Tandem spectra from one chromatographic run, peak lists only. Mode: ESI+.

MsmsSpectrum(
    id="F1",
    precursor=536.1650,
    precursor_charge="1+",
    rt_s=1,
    mz_values=[149.0448, 167.0554, 221.0843, 223.0634, 225.0425, 239.0947, 281.0510, 297.0821, 299.0616, 326.9659, 341.0173, 344.9761, 355.0697, 359.0286, 415.0362, 503.1114],
    intensity_values=[47, 17, 8, 10, 3, 6, 55, 1, 100, 3, 6, 23, 2, 17, 43, 3]
)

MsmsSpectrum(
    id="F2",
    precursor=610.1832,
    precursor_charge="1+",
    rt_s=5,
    mz_values=[149.0449, 167.0553, 221.0842, 225.0424, 239.0948, 266.9987, 268.9791, 281.0512, 285.0094, 299.0616, 344.9754, 355.0699, 373.0805, 400.9852, 415.0368, 418.9949, 489.0544],
    intensity_values=[15, 6, 24, 3, 17, 1, 1, 11, 28, 24, 4, 100, 2, 9, 9, 8, 3]
)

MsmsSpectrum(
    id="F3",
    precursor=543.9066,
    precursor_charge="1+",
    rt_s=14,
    mz_values=[355.2511, 383.4251, 384.2787, 385.2465, 421.3946, 425.2851, 441.1626, 463.3265, 469.3964, 481.1699, 482.3515, 484.2706, 485.4958, 488.4142, 498.4721, 499.3312, 500.4286, 509.3990, 525.6367, 526.4095, 527.3042, 529.0629],
    intensity_values=[8, 15, 12, 11, 10, 9, 9, 28, 9, 100, 15, 18, 10, 10, 17, 31, 15, 9, 41, 60, 27, 11]
)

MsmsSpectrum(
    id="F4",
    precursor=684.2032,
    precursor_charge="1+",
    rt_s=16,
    mz_values=[149.0448, 167.0550, 174.0307, 183.8503, 221.0839, 223.0634, 225.0427, 239.0950, 242.9270, 255.0495, 281.0512, 285.0092, 299.0619, 324.9832, 341.0173, 342.9948, 355.0687, 359.0281, 400.9854, 418.9938, 429.0900, 645.0035],
    intensity_values=[40, 15, 3, 2, 31, 6, 39, 20, 2, 3, 11, 40, 22, 5, 43, 5, 24, 100, 9, 9, 6, 3]
)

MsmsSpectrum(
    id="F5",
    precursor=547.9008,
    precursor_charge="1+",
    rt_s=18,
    mz_values=[197.1672, 227.0578, 353.2541, 364.1012, 387.1610, 443.3792, 448.0985, 449.4698, 461.1060, 462.4514, 467.1755, 474.4662, 484.5205, 485.4537, 487.1138, 490.3690, 502.5801, 503.3556, 529.6290, 530.3505, 531.3069, 539.1823],
    intensity_values=[17, 16, 25, 18, 21, 21, 18, 22, 21, 19, 69, 17, 62, 45, 24, 25, 30, 60, 53, 100, 70, 47]
)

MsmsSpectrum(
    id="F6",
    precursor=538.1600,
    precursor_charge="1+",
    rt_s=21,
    mz_values=[149.0447, 150.0432, 151.0413, 167.0552, 169.0514, 221.0844, 225.0531, 239.0941, 281.0507, 282.0508, 283.0481, 299.0613, 300.0624, 301.0585, 343.0155, 344.9759, 345.9764, 346.9732, 361.0251, 415.0345, 416.0355, 417.0344],
    intensity_values=[84, 8, 16, 26, 7, 9, 7, 8, 43, 24, 46, 83, 39, 100, 8, 12, 7, 32, 23, 7, 8, 64]
)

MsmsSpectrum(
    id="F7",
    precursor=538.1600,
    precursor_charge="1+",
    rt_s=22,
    mz_values=[281.1332, 282.1217, 283.0178, 298.9095, 475.2819, 504.1408, 505.1416, 505.9718, 520.1735, 521.1625, 522.0278],
    intensity_values=[10, 5, 13, 2, 1, 3, 37, 1, 7, 100, 2]
)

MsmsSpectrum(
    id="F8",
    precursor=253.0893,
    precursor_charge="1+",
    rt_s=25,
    mz_values=[109.0753, 138.0456, 139.1131, 140.1700, 141.1294, 152.9957, 155.1866, 165.0937, 178.1326, 180.1446, 181.1614, 189.2338, 193.2375, 194.2430, 195.0298, 196.1306, 207.2219, 211.1071, 217.2563, 225.1002, 235.1499, 236.1601],
    intensity_values=[3, 19, 8, 6, 4, 6, 5, 3, 9, 29, 30, 3, 5, 3, 25, 39, 5, 7, 11, 3, 100, 22]
)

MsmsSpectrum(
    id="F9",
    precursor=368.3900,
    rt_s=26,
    mz_values=[206.1661, 239.2407, 265.1155, 266.3064, 278.8508, 283.0863, 289.8610, 292.2197, 298.3127, 308.0521, 309.1002, 310.1684, 323.0792, 324.0788, 325.1912, 325.9824, 327.0344, 332.3044, 334.1371, 340.3778, 350.3086, 351.2216],
    intensity_values=[11, 9, 11, 12, 9, 9, 16, 11, 8, 27, 41, 18, 37, 29, 24, 9, 37, 10, 8, 33, 100, 82]
)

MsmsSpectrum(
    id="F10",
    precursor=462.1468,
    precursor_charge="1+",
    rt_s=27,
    mz_values=[139.1280, 197.2096, 215.1591, 241.1142, 279.1305, 281.0384, 341.1179, 348.2294, 364.0261, 381.3215, 383.3634, 388.0735, 399.2575, 401.1465, 402.1308, 402.9944, 418.8105, 420.0911, 421.0007, 424.1039, 445.0200, 445.9944],
    intensity_values=[2, 3, 2, 4, 2, 2, 4, 2, 2, 5, 3, 3, 12, 2, 7, 3, 5, 3, 2, 2, 100, 3]
)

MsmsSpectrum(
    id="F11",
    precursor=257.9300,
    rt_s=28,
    mz_values=[91.0424, 118.8601, 137.1695, 257.9324],
    intensity_values=[6, 5, 8, 100]
)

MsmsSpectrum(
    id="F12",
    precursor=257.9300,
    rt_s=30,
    mz_values=[67.0493, 110.0851, 142.1495, 170.1013, 173.0979, 185.1477, 195.1421, 198.1329, 199.0762, 199.7614, 213.1034, 215.0462, 216.1427, 217.0303, 221.0687, 222.1161, 223.2849, 226.0533, 239.3009, 240.1077, 241.1351, 242.0942],
    intensity_values=[2, 3, 3, 2, 11, 3, 6, 25, 10, 3, 18, 3, 6, 19, 10, 6, 8, 2, 27, 67, 100, 10]
)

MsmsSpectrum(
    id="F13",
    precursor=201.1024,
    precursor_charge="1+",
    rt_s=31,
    mz_values=[112.1099, 114.0349, 129.0187, 136.9482, 141.1061, 142.0107, 142.9158, 145.0556, 155.0950, 159.0617, 159.9894, 161.0138, 164.9958, 183.1541, 184.1319],
    intensity_values=[10, 17, 6, 5, 38, 4, 23, 10, 19, 19, 95, 8, 4, 100, 12]
)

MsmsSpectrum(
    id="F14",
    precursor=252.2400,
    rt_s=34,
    mz_values=[113.1108, 138.0798, 140.0698, 153.0957, 154.0317, 155.1290, 180.1554, 207.2538, 209.9867, 210.9885, 225.0184, 234.1315, 235.1718],
    intensity_values=[3, 31, 19, 25, 1, 5, 100, 1, 2, 3, 1, 5, 5]
)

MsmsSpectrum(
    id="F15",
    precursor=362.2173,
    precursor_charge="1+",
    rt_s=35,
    mz_values=[99.0971, 149.0480, 180.0909, 223.2711, 232.2383, 247.0950, 265.1284, 267.0293, 279.2001, 300.2231, 303.0649, 305.2343, 318.2196, 319.0988, 320.0841, 321.0809, 322.0052, 327.2477, 328.2675, 345.2781, 346.2390, 347.9666],
    intensity_values=[39, 34, 4, 5, 7, 100, 34, 6, 7, 7, 13, 10, 10, 13, 9, 8, 5, 5, 5, 74, 18, 5]
)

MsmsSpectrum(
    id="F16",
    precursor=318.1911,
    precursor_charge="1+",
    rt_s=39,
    mz_values=[99.0340, 109.0744, 126.9781, 157.0627, 169.0916, 187.1734, 193.0802, 215.0474, 243.2608, 255.2332, 258.1085, 258.8894, 272.2160, 273.2455, 275.0906, 276.2191, 277.0474, 283.2149, 284.2012, 290.2529, 300.1465, 301.1264],
    intensity_values=[21, 10, 11, 25, 9, 12, 7, 11, 20, 12, 51, 19, 16, 19, 9, 10, 21, 28, 10, 7, 100, 81]
)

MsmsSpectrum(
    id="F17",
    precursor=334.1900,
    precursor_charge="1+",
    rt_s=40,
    mz_values=[97.0064, 101.1194, 113.1303, 123.1295, 128.9839, 141.1008, 155.0349, 163.1843, 167.0774, 169.2079, 171.1639, 249.0931, 251.2773, 257.1584, 271.2606, 274.2213, 276.3173, 289.3055, 290.1746, 299.2080, 316.2583, 317.1903],
    intensity_values=[28, 5, 15, 20, 6, 9, 7, 8, 9, 15, 8, 6, 7, 11, 38, 6, 12, 47, 7, 13, 32, 100]
)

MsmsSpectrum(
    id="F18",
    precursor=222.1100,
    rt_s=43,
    mz_values=[111.0441, 124.8815, 161.1090, 162.1706, 163.1014, 164.1380, 165.1756, 165.9242, 178.1832, 180.8652, 186.0177, 194.1436, 194.8466, 203.1828, 204.2330, 213.8425],
    intensity_values=[6, 6, 6, 26, 6, 2, 8, 3, 100, 21, 3, 17, 8, 8, 77, 16]
)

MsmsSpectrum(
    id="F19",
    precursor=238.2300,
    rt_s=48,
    mz_values=[113.0589, 124.0181, 126.1569, 139.1815, 162.1295, 167.1892, 177.9400, 179.0331, 180.1769, 181.2295, 182.1960, 192.1725, 192.9882, 195.1542, 196.1268, 196.9334, 198.0793, 208.1108, 208.9826, 220.1640, 221.0937, 222.1578],
    intensity_values=[12, 66, 18, 100, 3, 4, 9, 8, 5, 14, 7, 9, 4, 14, 20, 62, 12, 5, 6, 25, 32, 4]
)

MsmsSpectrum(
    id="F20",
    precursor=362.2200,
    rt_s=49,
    mz_values=[121.0410, 218.9700, 232.2016, 249.2554, 257.1149, 260.0517, 281.3419, 283.2184, 285.1860, 296.9890, 299.2570, 300.1121, 302.1010, 303.1444, 306.2757, 317.2830, 320.3188, 321.0692, 326.3428, 327.2167, 344.1893, 345.0926],
    intensity_values=[7, 9, 36, 8, 11, 7, 10, 8, 9, 8, 31, 10, 22, 14, 8, 37, 16, 13, 14, 16, 40, 100]
)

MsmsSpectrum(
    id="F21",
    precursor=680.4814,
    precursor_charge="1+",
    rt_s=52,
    mz_values=[340.2185, 493.2555, 495.6590, 497.1179, 540.3788, 559.4437, 583.2528, 591.3551, 593.1979, 606.5159, 615.6309, 619.9528, 621.2141, 623.0347, 624.6039, 636.0867, 637.2606, 650.8893, 662.5134, 663.5214, 671.0309, 672.0756],
    intensity_values=[15, 10, 9, 12, 9, 8, 9, 9, 9, 10, 14, 11, 14, 13, 38, 32, 24, 12, 100, 53, 9, 11]
)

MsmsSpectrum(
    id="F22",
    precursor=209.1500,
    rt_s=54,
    mz_values=[80.9969, 103.1087, 109.9548, 119.0651, 121.1092, 122.0222, 135.1700, 139.0870, 149.1506, 151.0996, 152.0672, 153.9979, 163.0607, 165.1350, 167.0665, 167.9663, 181.2078, 191.1164, 192.0509],
    intensity_values=[2, 2, 3, 2, 5, 2, 14, 3, 12, 10, 3, 2, 19, 3, 15, 5, 12, 100, 4]
)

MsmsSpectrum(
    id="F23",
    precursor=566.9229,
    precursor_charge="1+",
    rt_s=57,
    mz_values=[366.1416, 369.3308, 426.9985, 435.2680, 446.1178, 449.1127, 457.4822, 469.0740, 485.4014, 487.1057, 489.0279, 504.0160, 505.4293, 507.0493, 511.3725, 521.8581, 522.5769, 523.3458, 525.9810, 546.7739, 548.8282, 549.5311],
    intensity_values=[11, 12, 20, 15, 15, 13, 12, 16, 16, 11, 13, 18, 13, 65, 28, 59, 15, 42, 28, 13, 100, 53]
)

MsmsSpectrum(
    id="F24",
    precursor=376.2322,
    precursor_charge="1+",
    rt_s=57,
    mz_values=[106.1409, 132.0517, 156.0442, 156.8813, 164.8649, 227.1976, 274.8914, 293.2434, 296.8630, 314.8758, 332.1250, 335.0332, 369.9868],
    intensity_values=[21, 23, 30, 27, 25, 25, 32, 34, 100, 61, 28, 26, 26]
)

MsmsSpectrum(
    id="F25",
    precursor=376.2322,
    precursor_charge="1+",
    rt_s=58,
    mz_values=[99.0363, 141.1535, 151.1622, 206.9450, 217.1361, 219.0497, 231.1904, 261.2901, 273.2007, 278.8913, 297.1354, 314.1359, 315.2449, 317.0930, 319.1607, 323.2408, 331.2826, 332.2903, 333.2599, 334.9749, 359.2044, 360.1928],
    intensity_values=[4, 5, 5, 6, 6, 5, 6, 4, 5, 9, 5, 8, 5, 32, 25, 5, 8, 16, 13, 12, 100, 17]
)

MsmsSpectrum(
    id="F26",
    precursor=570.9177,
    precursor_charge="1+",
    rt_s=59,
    mz_values=[326.2605, 368.3552, 371.3416, 431.1818, 461.1841, 485.0595, 507.5076, 508.4963, 510.9676, 513.3584, 513.9926, 525.2157, 526.1039, 527.1010, 528.2897, 530.0051, 534.5977, 535.4858, 552.6803, 553.4022, 554.2751, 562.1116],
    intensity_values=[12, 11, 9, 19, 14, 9, 18, 15, 65, 21, 15, 30, 38, 23, 9, 18, 14, 9, 48, 100, 66, 9]
)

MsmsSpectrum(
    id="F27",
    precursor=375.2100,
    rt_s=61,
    mz_values=[168.9300, 193.0788, 252.9589, 258.7234, 262.9413, 265.2993, 272.3084, 276.9810, 291.2745, 301.9336, 312.0912, 312.9466, 315.0485, 316.0500, 329.1802, 331.0621, 331.8661, 332.8476, 340.2549, 357.0844, 357.9888, 359.1507],
    intensity_values=[6, 5, 8, 6, 7, 6, 8, 10, 8, 6, 28, 7, 25, 7, 21, 13, 9, 25, 6, 100, 40, 8]
)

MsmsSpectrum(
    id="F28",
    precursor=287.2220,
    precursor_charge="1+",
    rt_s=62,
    mz_values=[139.1359, 143.1238, 177.2281, 185.2206, 189.0252, 199.1667, 207.2191, 209.2326, 211.1473, 212.2117, 220.0158, 221.2315, 225.1545, 227.1187, 229.0608, 243.1753, 245.2637, 245.9831, 252.2401, 258.1898, 269.2162, 270.2024],
    intensity_values=[5, 6, 34, 16, 5, 7, 12, 5, 14, 4, 4, 9, 11, 74, 8, 19, 41, 20, 13, 16, 100, 14]
)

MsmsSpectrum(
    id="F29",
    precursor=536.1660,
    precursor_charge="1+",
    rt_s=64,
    mz_values=[149.0448, 167.0554, 221.0840, 223.0634, 225.0428, 239.0947, 281.0510, 297.0822, 299.0615, 326.9642, 341.0175, 344.9758, 355.0703, 359.0282, 415.0360, 503.1066],
    intensity_values=[48, 19, 9, 10, 4, 6, 52, 1, 100, 3, 7, 21, 2, 15, 44, 3]
)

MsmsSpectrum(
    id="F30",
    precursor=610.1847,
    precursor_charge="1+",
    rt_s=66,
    mz_values=[149.0447, 167.0552, 221.0841, 225.0423, 239.0946, 266.9990, 268.9779, 281.0506, 285.0094, 299.0615, 344.9758, 355.0696, 359.0304, 373.0789, 400.9844, 415.0360, 418.9948, 489.0559],
    intensity_values=[14, 6, 24, 2, 17, 1, 1, 12, 29, 21, 5, 100, 1, 2, 10, 10, 8, 2]
)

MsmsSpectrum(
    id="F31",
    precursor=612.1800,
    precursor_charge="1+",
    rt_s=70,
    mz_values=[149.0448, 151.0413, 167.0554, 221.0840, 222.0834, 223.0811, 239.0947, 240.0949, 281.0505, 283.0485, 285.0094, 286.0095, 287.0063, 299.0611, 301.0574, 344.9780, 346.9740, 355.0696, 356.0704, 357.0670, 402.9824, 420.9931],
    intensity_values=[58, 12, 20, 58, 14, 23, 31, 12, 29, 18, 90, 29, 66, 40, 30, 12, 17, 52, 33, 100, 21, 24]
)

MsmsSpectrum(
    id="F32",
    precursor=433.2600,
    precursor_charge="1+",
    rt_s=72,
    mz_values=[153.0573, 209.0487, 211.0834, 275.1101, 289.2034, 293.0038, 320.9613, 322.9108, 325.1192, 330.9018, 343.1317, 345.1503, 352.2465, 370.3902, 372.9266, 388.2794, 389.2238, 391.9661, 397.2382, 398.3984, 415.1963, 416.3125],
    intensity_values=[14, 15, 23, 18, 13, 10, 72, 67, 9, 13, 8, 13, 9, 20, 89, 9, 20, 15, 19, 14, 100, 94]
)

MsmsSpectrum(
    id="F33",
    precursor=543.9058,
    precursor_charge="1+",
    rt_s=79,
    mz_values=[239.1648, 327.1122, 327.8771, 340.3006, 383.4583, 389.3332, 439.4566, 441.9849, 446.1469, 455.0468, 481.1935, 483.2694, 483.9556, 485.4738, 488.5394, 499.2421, 500.1501, 525.4717, 526.3206, 527.3058, 534.4559, 537.4642],
    intensity_values=[18, 20, 16, 20, 26, 12, 13, 24, 16, 18, 73, 25, 48, 14, 19, 64, 12, 55, 68, 100, 12, 21]
)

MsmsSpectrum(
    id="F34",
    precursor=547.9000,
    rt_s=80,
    mz_values=[291.2204, 305.3404, 329.2842, 343.3353, 390.1957, 417.1157, 418.1878, 447.3275, 449.4392, 450.3799, 462.8248, 485.2177, 487.7543, 489.0241, 503.1781, 504.0590, 513.5494, 520.4644, 529.5654, 530.6342, 531.4313, 539.4585],
    intensity_values=[9, 19, 10, 8, 12, 10, 12, 13, 17, 17, 9, 34, 14, 35, 51, 12, 20, 12, 100, 59, 30, 11]
)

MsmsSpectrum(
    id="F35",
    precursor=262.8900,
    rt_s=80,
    mz_values=[101.9519, 104.9830, 104.9923, 107.0853, 112.9261, 124.9365, 142.9480, 163.1256, 164.9292, 203.8405, 210.9384, 217.1216, 220.9253, 226.8994, 245.2248, 262.8877],
    intensity_values=[3, 2, 12, 3, 2, 3, 4, 2, 20, 3, 2, 2, 8, 3, 3, 100]
)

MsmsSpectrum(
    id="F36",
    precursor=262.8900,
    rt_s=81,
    mz_values=[137.0012, 163.1323, 165.0134, 175.2211, 177.1737, 191.1509, 193.1497, 203.0513, 203.9786, 207.0714, 207.8535, 208.9687, 215.8934, 217.1940, 217.8737, 219.1192, 221.0057, 221.9814, 227.2057, 235.1593, 245.1687, 245.9931],
    intensity_values=[10, 4, 11, 8, 4, 5, 11, 20, 6, 7, 4, 4, 5, 16, 3, 6, 11, 8, 8, 9, 100, 8]
)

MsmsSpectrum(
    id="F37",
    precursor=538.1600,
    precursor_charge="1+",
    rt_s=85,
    mz_values=[149.0448, 150.0434, 151.0415, 167.0553, 169.0526, 221.0835, 223.0659, 239.0942, 281.0508, 282.0509, 283.0486, 299.0614, 300.0618, 301.0585, 344.9770, 345.9784, 346.9744, 359.0257, 361.0263, 415.0378, 416.0360, 417.0343],
    intensity_values=[79, 8, 17, 29, 7, 10, 8, 7, 45, 21, 40, 82, 36, 100, 8, 8, 27, 9, 20, 10, 10, 78]
)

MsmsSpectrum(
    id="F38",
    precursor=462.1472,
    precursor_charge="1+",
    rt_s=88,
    mz_values=[241.2074, 323.0634, 325.3031, 328.1096, 341.0146, 344.9475, 357.2363, 376.7623, 380.9978, 385.2715, 397.8561, 399.3029, 402.0661, 403.0433, 404.2381, 417.2544, 418.9867, 426.4467, 429.0888, 444.0630, 445.1275, 445.8817],
    intensity_values=[3, 3, 3, 2, 5, 3, 3, 6, 4, 2, 2, 7, 14, 4, 2, 8, 3, 4, 3, 18, 100, 7]
)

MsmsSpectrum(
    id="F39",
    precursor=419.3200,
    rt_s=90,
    mz_values=[127.1177, 149.0773, 275.1657, 287.1729, 293.2461, 299.0864, 315.2791, 317.3222, 321.0459, 337.2545, 356.1459, 359.1183, 359.9616, 361.1124, 363.2278, 373.8900, 374.9692, 376.8591, 377.9705, 383.3689, 401.1606, 402.1457],
    intensity_values=[42, 23, 100, 20, 25, 17, 17, 12, 19, 13, 13, 82, 15, 28, 24, 41, 26, 38, 19, 31, 99, 40]
)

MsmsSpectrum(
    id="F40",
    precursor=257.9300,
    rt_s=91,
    mz_values=[101.0918, 170.0407, 198.9420, 257.9322],
    intensity_values=[6, 6, 6, 100]
)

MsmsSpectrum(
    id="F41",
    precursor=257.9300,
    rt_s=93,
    mz_values=[96.0162, 150.9688, 155.1125, 156.0017, 165.1952, 169.0376, 171.1712, 181.0700, 183.7762, 196.8788, 198.0049, 199.1566, 211.1150, 212.2190, 213.1525, 216.0972, 217.0629, 229.1320, 229.9281, 239.2710, 240.1969, 241.1656],
    intensity_values=[6, 8, 4, 5, 4, 8, 4, 6, 5, 41, 10, 5, 15, 16, 15, 7, 27, 4, 7, 47, 58, 100]
)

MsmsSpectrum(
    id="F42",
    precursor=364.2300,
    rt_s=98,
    mz_values=[99.0285, 123.0550, 152.1613, 163.0166, 169.1149, 232.1390, 233.2852, 247.1193, 248.0773, 266.1515, 267.0548, 276.1595, 288.2363, 301.1928, 303.9844, 305.0597, 319.1727, 321.1315, 329.2383, 337.0286, 346.2787, 346.9764],
    intensity_values=[24, 23, 13, 12, 34, 23, 14, 19, 48, 19, 16, 13, 14, 61, 22, 25, 38, 13, 24, 13, 100, 59]
)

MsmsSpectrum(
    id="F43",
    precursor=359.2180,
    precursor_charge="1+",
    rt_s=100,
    mz_values=[195.1908, 227.8031, 235.0347, 257.1304, 271.1115, 274.9433, 283.2866, 296.1509, 298.9258, 299.8914, 300.9886, 302.0086, 305.3656, 313.2654, 314.1679, 315.0457, 316.0339, 316.8717, 323.1664, 324.2651, 341.2190, 342.2557],
    intensity_values=[6, 7, 8, 8, 6, 12, 6, 6, 100, 23, 9, 6, 7, 18, 27, 28, 11, 11, 13, 6, 83, 51]
)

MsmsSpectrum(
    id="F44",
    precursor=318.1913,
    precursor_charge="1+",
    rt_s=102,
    mz_values=[97.1068, 113.0974, 147.1294, 157.1208, 163.1729, 167.0959, 169.1284, 172.2096, 184.2029, 213.2518, 215.2090, 258.0560, 258.9669, 259.9449, 261.2556, 273.2044, 274.0680, 276.0076, 277.0914, 283.3363, 300.1624, 301.2399],
    intensity_values=[20, 18, 5, 42, 4, 8, 14, 8, 4, 10, 9, 21, 7, 9, 10, 57, 9, 6, 17, 5, 50, 100]
)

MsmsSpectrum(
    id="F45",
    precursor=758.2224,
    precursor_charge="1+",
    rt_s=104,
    mz_values=[97.0130, 149.0448, 167.0559, 169.0777, 176.8591, 184.0733, 221.0844, 225.0427, 239.0944, 281.0513, 285.0098, 299.0614, 307.2777, 316.1775, 341.0169, 344.9743, 355.0702, 359.0282, 359.1340, 400.9747, 415.0351, 429.0910],
    intensity_values=[6, 53, 16, 7, 5, 10, 40, 19, 16, 51, 14, 100, 6, 6, 31, 14, 27, 62, 6, 6, 42, 16]
)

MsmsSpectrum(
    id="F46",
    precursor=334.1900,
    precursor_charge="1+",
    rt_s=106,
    mz_values=[97.1134, 101.1154, 109.1301, 123.0974, 149.1407, 153.8169, 169.1014, 209.2633, 237.9864, 246.1946, 250.1324, 257.1735, 271.1839, 274.8084, 276.1426, 289.3093, 290.3425, 292.2913, 292.8994, 299.1971, 316.2854, 317.2422],
    intensity_values=[25, 15, 13, 20, 21, 12, 21, 9, 10, 11, 12, 11, 81, 59, 10, 50, 15, 17, 11, 12, 86, 100]
)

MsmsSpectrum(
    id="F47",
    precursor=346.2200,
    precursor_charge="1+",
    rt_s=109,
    mz_values=[108.0872, 111.0481, 127.0860, 216.2005, 227.1909, 239.1591, 241.1555, 257.1015, 258.1016, 265.1438, 274.2415, 283.1556, 284.0328, 285.1313, 286.0175, 301.1386, 304.1738, 304.9840, 311.1683, 328.2581, 329.1797, 329.8807],
    intensity_values=[22, 7, 6, 21, 9, 11, 21, 20, 14, 22, 10, 67, 6, 19, 29, 95, 10, 13, 22, 65, 100, 11]
)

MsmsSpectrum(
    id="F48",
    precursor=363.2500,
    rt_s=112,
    mz_values=[99.0372, 119.1613, 149.0151, 210.9507, 233.1651, 247.0682, 265.1127, 274.9469, 301.1283, 302.9494, 304.0242, 305.0947, 317.1840, 319.0240, 319.9747, 321.0106, 322.0153, 327.2801, 328.1328, 335.3867, 345.1251, 346.2424],
    intensity_values=[40, 4, 32, 3, 4, 100, 17, 3, 4, 10, 8, 10, 4, 13, 5, 6, 3, 7, 4, 5, 46, 19]
)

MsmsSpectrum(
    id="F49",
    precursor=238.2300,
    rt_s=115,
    mz_values=[101.0698, 110.1339, 124.0770, 138.0949, 139.1258, 141.0873, 153.2003, 161.1658, 162.1765, 166.1323, 177.9873, 179.0231, 179.8719, 181.1253, 182.2248, 195.1971, 196.1543, 197.0330, 197.9022, 203.0795, 220.0582, 221.1107],
    intensity_values=[2, 2, 37, 64, 52, 7, 2, 2, 5, 100, 6, 2, 5, 19, 3, 5, 10, 25, 3, 2, 23, 12]
)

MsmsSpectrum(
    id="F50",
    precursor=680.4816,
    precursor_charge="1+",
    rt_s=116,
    mz_values=[235.1151, 323.2860, 491.8279, 539.0339, 541.0316, 550.5107, 560.0605, 591.2780, 596.6499, 606.4330, 617.7138, 620.0325, 621.2418, 622.6943, 624.6024, 625.6365, 627.4305, 636.1898, 637.0253, 658.4841, 662.3288, 663.0631],
    intensity_values=[12, 12, 17, 14, 27, 12, 13, 27, 11, 14, 37, 17, 15, 13, 28, 14, 15, 35, 17, 21, 100, 64]
)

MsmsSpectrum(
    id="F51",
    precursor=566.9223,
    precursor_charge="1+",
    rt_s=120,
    mz_values=[445.0605, 469.2729, 477.1109, 492.2023, 502.3827, 505.2239, 506.9884, 511.3076, 521.2275, 522.0868, 522.9051, 524.1722, 524.9475, 525.9953, 531.4987, 536.2800, 541.1428, 545.4181, 548.7325, 549.6489, 556.1884, 558.6161],
    intensity_values=[13, 16, 11, 12, 13, 24, 38, 22, 12, 24, 23, 15, 22, 37, 17, 18, 17, 13, 100, 47, 13, 11]
)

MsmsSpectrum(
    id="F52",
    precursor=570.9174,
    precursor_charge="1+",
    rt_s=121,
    mz_values=[372.2423, 413.3402, 426.1783, 431.1615, 466.6607, 473.2004, 473.9329, 483.4869, 490.4763, 497.1113, 507.4150, 508.2011, 511.0336, 526.0610, 527.3034, 530.0120, 535.4040, 539.7571, 547.8917, 552.8032, 553.4510, 554.3113],
    intensity_values=[19, 43, 17, 15, 27, 31, 15, 22, 20, 22, 19, 38, 83, 54, 32, 42, 18, 19, 15, 100, 26, 53]
)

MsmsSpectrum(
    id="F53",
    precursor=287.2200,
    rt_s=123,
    mz_values=[125.0005, 128.9534, 133.1044, 136.1093, 160.9768, 173.8858, 177.0674, 185.1152, 203.1268, 222.9687, 224.9647, 244.9391, 254.3100],
    intensity_values=[4, 12, 2, 2, 5, 2, 100, 4, 4, 5, 6, 3, 3]
)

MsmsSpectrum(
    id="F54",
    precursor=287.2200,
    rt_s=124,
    mz_values=[137.1394, 139.1813, 161.1724, 169.2182, 177.1234, 185.1555, 189.0975, 198.2003, 201.2510, 223.1763, 224.2221, 225.2040, 227.1941, 229.0775, 230.0430, 241.2803, 243.1603, 245.1515, 251.3142, 259.2220, 269.2538, 270.1754],
    intensity_values=[4, 5, 4, 7, 38, 8, 5, 10, 6, 7, 4, 6, 31, 10, 15, 9, 4, 70, 18, 7, 100, 54]
)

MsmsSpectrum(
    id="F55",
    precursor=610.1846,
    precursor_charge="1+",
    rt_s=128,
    mz_values=[149.0448, 167.0553, 221.0842, 225.0434, 239.0949, 266.9975, 268.9781, 281.0510, 285.0096, 299.0615, 344.9763, 355.0699, 359.0297, 373.0800, 400.9846, 415.0365, 418.9957, 489.0558],
    intensity_values=[15, 6, 24, 2, 16, 1, 2, 14, 29, 22, 5, 100, 1, 2, 9, 10, 9, 2]
)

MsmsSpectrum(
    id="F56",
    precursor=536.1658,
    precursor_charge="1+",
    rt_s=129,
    mz_values=[149.0448, 167.0554, 221.0841, 223.0633, 225.0428, 239.0945, 281.0511, 283.0314, 297.0840, 299.0616, 326.9650, 341.0180, 344.9761, 355.0698, 359.0285, 415.0363, 503.1042],
    intensity_values=[44, 16, 9, 9, 3, 7, 50, 1, 1, 100, 2, 6, 21, 2, 15, 43, 2]
)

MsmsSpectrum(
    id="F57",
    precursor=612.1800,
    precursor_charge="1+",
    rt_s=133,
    mz_values=[149.0447, 167.0555, 221.0840, 223.0807, 239.0947, 241.0908, 281.0510, 283.0475, 285.0093, 286.0097, 287.0066, 299.0608, 300.0620, 301.0589, 344.9766, 346.9717, 355.0688, 356.0696, 357.0670, 402.9820, 417.0337, 420.9926],
    intensity_values=[60, 25, 59, 17, 36, 16, 21, 24, 91, 34, 68, 40, 19, 30, 14, 15, 58, 37, 100, 27, 12, 23]
)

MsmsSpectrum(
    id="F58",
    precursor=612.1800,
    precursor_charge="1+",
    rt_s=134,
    mz_values=[221.1465, 222.0861, 223.1690, 267.0620, 269.0387, 281.1131, 282.1006, 283.1629, 355.0066, 356.0687, 357.0624, 373.1792, 417.1980, 491.0600, 514.0432, 515.0338, 527.1219, 552.0533, 576.5820, 579.2769, 594.0926, 595.1548],
    intensity_values=[6, 3, 2, 2, 2, 6, 3, 5, 65, 38, 100, 7, 2, 2, 2, 2, 3, 2, 3, 12, 5, 14]
)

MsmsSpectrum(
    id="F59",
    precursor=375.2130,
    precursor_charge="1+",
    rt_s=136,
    mz_values=[113.1060, 155.0176, 244.1085, 246.2035, 251.1343, 267.1967, 273.1277, 291.2480, 293.3180, 295.1984, 300.2543, 313.2672, 315.9883, 316.9432, 318.2737, 331.1248, 332.0323, 332.9841, 341.1108, 341.7113, 358.2057, 359.1945],
    intensity_values=[7, 5, 5, 11, 11, 5, 5, 7, 6, 8, 7, 90, 13, 28, 6, 51, 21, 8, 33, 5, 54, 100]
)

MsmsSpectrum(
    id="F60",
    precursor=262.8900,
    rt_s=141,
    mz_values=[104.9925, 112.9911, 124.9378, 159.0817, 164.9297, 220.9254, 245.2258, 250.0761, 262.8879],
    intensity_values=[9, 2, 2, 2, 16, 6, 3, 2, 100]
)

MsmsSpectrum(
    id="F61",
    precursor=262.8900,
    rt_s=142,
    mz_values=[83.1172, 95.0582, 121.1297, 125.1679, 149.0029, 181.1742, 185.0670, 189.2060, 193.2138, 201.1389, 203.2090, 204.0443, 205.1342, 217.1425, 220.1609, 221.0642, 221.9098, 227.0017, 235.1672, 244.0144, 245.0922, 245.8531],
    intensity_values=[10, 8, 11, 5, 6, 9, 11, 8, 11, 9, 19, 6, 6, 23, 7, 20, 11, 32, 31, 8, 100, 9]
)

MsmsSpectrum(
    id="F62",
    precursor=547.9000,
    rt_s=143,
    mz_values=[281.2268, 341.0168, 408.3012, 439.1105, 440.2442, 467.4094, 475.9342, 484.6926, 485.3973, 488.0817, 489.1125, 490.5255, 492.3578, 502.4227, 503.4638, 512.3307, 521.1288, 525.2983, 526.2022, 529.4985, 530.3908, 531.4486],
    intensity_values=[23, 20, 21, 35, 20, 23, 27, 32, 43, 26, 47, 31, 19, 26, 81, 36, 22, 31, 37, 91, 100, 25]
)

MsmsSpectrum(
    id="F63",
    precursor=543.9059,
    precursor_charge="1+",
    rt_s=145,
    mz_values=[291.1821, 355.3062, 383.4263, 415.9662, 436.2877, 439.0630, 443.3711, 449.3375, 454.0911, 463.4416, 478.8997, 481.0956, 483.9229, 487.2859, 499.2911, 500.1178, 507.5370, 508.2907, 517.1061, 525.4476, 526.1348, 527.2082],
    intensity_values=[15, 27, 17, 14, 39, 17, 19, 34, 33, 16, 15, 35, 35, 39, 51, 33, 19, 14, 14, 70, 100, 78]
)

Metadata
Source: Homo sapiens
Acquired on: LTQ Orbitrap Velos
Run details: time: 36 h; method: lipidomics LC-MS/MS positive mode, HSS T3 column, LTQ Orbitrap Velos; material: primary human airway epithelial cells; treatment: mock infection
Project: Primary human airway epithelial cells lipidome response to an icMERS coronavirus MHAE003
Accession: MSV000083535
